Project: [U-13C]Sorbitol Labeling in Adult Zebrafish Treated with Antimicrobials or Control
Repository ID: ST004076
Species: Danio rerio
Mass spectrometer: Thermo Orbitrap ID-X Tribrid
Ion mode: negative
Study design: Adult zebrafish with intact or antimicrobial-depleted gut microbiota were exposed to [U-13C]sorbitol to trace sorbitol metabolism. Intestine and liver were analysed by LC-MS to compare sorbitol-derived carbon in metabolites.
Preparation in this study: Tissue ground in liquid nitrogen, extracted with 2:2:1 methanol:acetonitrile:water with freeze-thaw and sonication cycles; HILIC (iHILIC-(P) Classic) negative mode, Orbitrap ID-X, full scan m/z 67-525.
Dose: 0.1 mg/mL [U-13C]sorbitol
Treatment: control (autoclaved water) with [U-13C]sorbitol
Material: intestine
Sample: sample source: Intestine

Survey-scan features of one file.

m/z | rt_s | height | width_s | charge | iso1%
80.975 | 4 | 6.0e4 | 3 | - | -
287.995 | 5 | 2.6e4 | 2 | - | -
172.958 | 5 | 1.6e4 | 3 | - | -
245.983 | 5 | 5.3e3 | 2 | - | -
123.067 | 5 | 4.0e3 | 2 | - | -
125.900 | 5 | 6.2e4 | 3 | - | -
147.946 | 5 | 9.9e3 | 7 | - | -
116.934 | 5 | 9.7e3 | 4 | - | -
295.191 | 5 | 8.0e3 | 10 | - | -
127.897 | 5 | 7.6e3 | 5 | - | -
149.944 | 5 | 4.6e3 | 5 | - | -
96.960 | 5 | 4.6e3 | 12 | - | -
176.983 | 5 | 3.6e3 | 4 | - | -
396.348 | 5 | 3.3e3 | 6 | - | -
114.936 | 6 | 3.6e4 | 2 | - | -
105.989 | 6 | 7.2e3 | 3 | - | -
227.201 | 6 | 4.8e3 | 8 | - | -
134.866 | 6 | 4.1e3 | 3 | - | -
68.996 | 7 | 6.2e4 | 2 | - | -
121.029 | 7 | 1.0e4 | 13 | - | -
168.989 | 7 | 6.7e3 | 9 | - | -
212.979 | 7 | 5.7e3 | 7 | - | -
163.985 | 7 | 4.7e3 | 6 | - | -
172.959 | 7 | 4.5e3 | 5 | - | -
127.001 | 7 | 5.4e3 | 53 | - | -
116.929 | 8 | 9.3e4 | 14 | - | -
68.996 | 8 | 6.8e4 | 16 | - | -
241.217 | 8 | 3.6e3 | 8 | - | -
114.936 | 8 | 2.1e4 | 8 | - | -
160.935 | 8 | 3.8e3 | 14 | - | -
143.108 | 9 | 1.4e4 | 42 | - | -
248.973 | 9 | 1.2e4 | 35 | - | -
87.045 | 9 | 3.8e3 | 30 | - | -
142.020 | 10 | 2.5e4 | 66 | 1 | 5
95.025 | 11 | 4.0e3 | 14 | - | -
118.918 | 11 | 4.9e3 | 11 | - | -
105.989 | 12 | 8.8e3 | 14 | - | -
105.990 | 13 | 8.6e3 | 4 | - | -
157.123 | 13 | 7.1e4 | 58 | - | -
143.021 | 16 | 4.0e3 | 24 | - | -
158.126 | 16 | 3.8e3 | 36 | - | -
129.092 | 17 | 3.6e3 | 51 | - | -
89.024 | 17 | 8.4e4 | 8 | - | -
134.895 | 19 | 9.1e4 | 4 | - | -
116.929 | 19 | 8.9e4 | 5 | - | -
99.006 | 19 | 4.9e3 | 12 | - | -
132.900 | 19 | 3.6e3 | 37 | - | -
98.025 | 19 | 3.4e3 | 2 | - | -
141.020 | 21 | 1.1e4 | 31 | - | -
146.025 | 23 | 1.3e4 | 74 | - | -
135.895 | 25 | 7.5e3 | 36 | - | -
194.905 | 25 | 5.5e3 | 46 | - | -
120.038 | 26 | 2.6e4 | 20 | - | -
121.031 | 26 | 4.1e3 | 40 | - | -
114.936 | 26 | 9.4e3 | 2 | - | -
127.015 | 28 | 4.3e3 | 33 | - | -
101.024 | 29 | 9.8e3 | 41 | - | -
106.041 | 30 | 3.5e3 | 4 | - | -
231.943 | 31 | 3.3e3 | 56 | - | -
134.895 | 32 | 1.2e5 | 31 | - | -
136.892 | 32 | 2.8e4 | 36 | - | -
161.913 | 32 | 1.4e4 | 31 | - | -
158.939 | 33 | 7.2e3 | 44 | - | -
117.929 | 33 | 4.8e3 | 42 | - | -
114.936 | 36 | 1.1e4 | 10 | - | -
89.024 | 37 | 8.6e4 | 12 | - | -
124.984 | 37 | 3.7e3 | 23 | - | -
111.020 | 38 | 6.2e3 | 48 | - | -
102.056 | 40 | 3.6e3 | 8 | - | -
116.934 | 40 | 3.6e3 | 27 | - | -
120.038 | 41 | 2.5e4 | 7 | - | -
98.025 | 42 | 3.9e3 | 14 | - | -
141.020 | 45 | 9.3e3 | 50 | - | -
146.968 | 45 | 6.8e3 | 60 | - | -
114.936 | 45 | 7.9e3 | 11 | - | -
73.030 | 46 | 5.0e4 | 56 | - | -
118.993 | 46 | 2.3e4 | 15 | - | -
131.035 | 46 | 3.8e3 | 56 | - | -
85.029 | 50 | 3.4e3 | 38 | - | -
116.072 | 51 | 1.1e4 | 48 | - | -
99.020 | 51 | 7.8e3 | 63 | - | -
128.010 | 51 | 3.6e3 | 67 | - | -
76.970 | 51 | 3.4e3 | 6 | - | -
121.944 | 52 | 3.4e3 | 29 | - | -
89.025 | 53 | 8.3e4 | 7 | - | -
128.035 | 53 | 8.3e3 | 64 | 1 | 7
124.040 | 54 | 3.9e3 | 48 | - | -
87.009 | 55 | 8.0e3 | 61 | - | -
113.024 | 55 | 3.3e3 | 11 | - | -
115.040 | 57 | 4.8e3 | 49 | - | -
121.031 | 57 | 4.0e3 | 19 | - | -
103.040 | 58 | 2.3e4 | 64 | - | -
114.936 | 58 | 7.6e3 | 7 | - | -
120.038 | 58 | 2.6e4 | 8 | - | -
127.015 | 58 | 5.0e3 | 32 | - | -
94.981 | 60 | 7.0e4 | 59 | - | -
141.021 | 60 | 5.6e3 | 4 | - | -
106.041 | 60 | 3.8e3 | 7 | - | -
78.959 | 60 | 1.1e4 | 14 | - | -
141.020 | 60 | 7.8e3 | 19 | - | -
116.972 | 60 | 3.8e3 | 46 | - | -
143.991 | 61 | 9.8e3 | 66 | - | -
146.969 | 61 | 5.3e3 | 55 | - | -
88.040 | 62 | 9.0e3 | 64 | - | -
73.029 | 63 | 4.4e4 | 4 | - | -
102.056 | 63 | 4.9e3 | 66 | - | -
87.003 | 64 | 4.0e3 | 14 | - | -
146.970 | 64 | 3.7e3 | 10 | - | -
83.025 | 64 | 1.2e4 | 8 | - | -
73.029 | 65 | 4.6e4 | 8 | 1 | 2
112.988 | 65 | 5.3e3 | 12 | - | -
120.038 | 66 | 2.6e4 | 2 | - | -
76.970 | 66 | 7.1e3 | 17 | - | -
119.947 | 66 | 9.6e3 | 49 | - | -
121.031 | 66 | 3.9e3 | 10 | - | -
101.025 | 67 | 5.3e3 | 6 | - | -
118.993 | 67 | 1.7e4 | 13 | - | -
141.020 | 68 | 9.6e3 | 10 | - | -
111.020 | 68 | 4.5e3 | 8 | - | -
156.998 | 68 | 4.5e3 | 70 | - | -
110.025 | 68 | 3.7e3 | 5 | - | -
217.003 | 69 | 1.3e4 | 71 | - | -
156.001 | 69 | 6.7e3 | 72 | - | -
182.989 | 70 | 9.7e4 | 46 | - | -
112.052 | 70 | 2.3e4 | 45 | - | -
243.009 | 70 | 7.2e3 | 50 | - | -
356.171 | 70 | 6.5e3 | 6 | - | -
199.170 | 70 | 3.7e3 | 12 | - | -
116.072 | 70 | 1.0e4 | 9 | - | -
865.502 | 71 | 8.0e4 | 4 | 1 | 51
489.277 | 71 | 9.9e3 | 5 | 1 | 34
775.528 | 71 | 9.4e3 | 4 | 1 | 44
727.527 | 71 | 5.5e3 | 4 | 1 | 44
495.315 | 71 | 4.0e3 | 5 | 1 | 35
773.512 | 71 | 3.5e3 | 5 | 1 | 52
293.177 | 72 | 4.4e4 | 5 | 1 | 12
465.304 | 72 | 4.2e4 | 3 | 1 | 28
298.943 | 72 | 4.0e4 | 4 | - | -
699.497 | 72 | 1.4e4 | 5 | 1 | 43
525.325 | 72 | 1.1e4 | 5 | 1 | 32
701.512 | 72 | 1.1e4 | 4 | 1 | 46
507.314 | 72 | 5.2e3 | 5 | 1 | 46
725.512 | 72 | 5.0e3 | 5 | 1 | 62
179.046 | 72 | 4.5e3 | 12 | - | -
285.116 | 72 | 4.3e3 | 4 | - | -
747.497 | 72 | 4.6e4 | 5 | 1 | 47
279.163 | 72 | 4.2e4 | 4 | - | -
747.518 | 72 | 1.5e4 | 4 | 1 | 45
733.517 | 72 | 1.2e4 | 4 | 1 | 51
317.139 | 72 | 7.3e3 | 5 | - | -
441.224 | 72 | 5.8e3 | 6 | - | -
735.533 | 72 | 4.9e3 | 5 | - | -
769.529 | 72 | 4.6e3 | 3 | 1 | 41
411.384 | 72 | 3.6e3 | 3 | - | -
367.321 | 72 | 3.6e3 | 3 | - | -
541.320 | 72 | 3.4e3 | 4 | - | -
773.533 | 73 | 1.6e4 | 4 | 1 | 51
723.497 | 73 | 1.3e4 | 5 | 1 | 56
319.158 | 73 | 8.2e3 | 6 | - | -
309.173 | 73 | 7.1e3 | 4 | - | -
745.502 | 73 | 7.0e3 | 3 | 1 | 57
729.486 | 73 | 5.9e3 | 3 | - | -
395.352 | 73 | 5.7e3 | 4 | - | -
707.502 | 73 | 5.5e3 | 4 | 1 | 48
114.937 | 73 | 5.0e3 | 5 | - | -
271.173 | 73 | 5.0e3 | 3 | - | -
353.216 | 73 | 4.4e3 | 4 | - | -
409.368 | 73 | 3.9e3 | 3 | - | -
407.092 | 73 | 3.9e3 | 3 | - | -
381.337 | 73 | 6.9e4 | 4 | 1 | 22
355.322 | 73 | 4.7e4 | 4 | 1 | 23
719.466 | 73 | 3.9e4 | 4 | 1 | 45
699.520 | 73 | 3.5e4 | 4 | 1 | 49
383.353 | 73 | 3.5e4 | 4 | 1 | 23
369.337 | 73 | 3.0e4 | 3 | 1 | 24
651.521 | 73 | 2.3e4 | 3 | 1 | 38
703.471 | 73 | 2.1e4 | 4 | 1 | 43
721.481 | 73 | 1.7e4 | 5 | 1 | 51
727.552 | 73 | 1.7e4 | 5 | 1 | 59
653.536 | 73 | 1.5e4 | 4 | - | -
731.502 | 73 | 1.3e4 | 4 | 1 | 51
677.535 | 73 | 1.3e4 | 3 | 1 | 45
675.519 | 73 | 1.2e4 | 4 | - | -
673.505 | 73 | 1.2e4 | 3 | 1 | 48
705.486 | 73 | 1.2e4 | 5 | 1 | 49
676.523 | 73 | 8.9e3 | 3 | - | -
745.481 | 73 | 8.7e3 | 5 | - | -
725.536 | 73 | 8.4e3 | 3 | - | -
634.541 | 73 | 7.7e3 | 3 | - | -
407.353 | 73 | 6.9e3 | 3 | 1 | 26
393.337 | 73 | 6.8e3 | 3 | - | -
743.465 | 73 | 6.0e3 | 3 | - | -
695.466 | 73 | 5.9e3 | 4 | - | -
627.520 | 73 | 5.8e3 | 3 | - | -
397.368 | 73 | 5.6e3 | 3 | - | -
771.519 | 73 | 5.3e3 | 3 | 1 | 51
388.177 | 73 | 5.3e3 | 3 | - | -
733.481 | 73 | 5.1e3 | 4 | 1 | 41
697.481 | 73 | 4.7e3 | 3 | - | -
418.299 | 73 | 4.6e3 | 3 | - | -
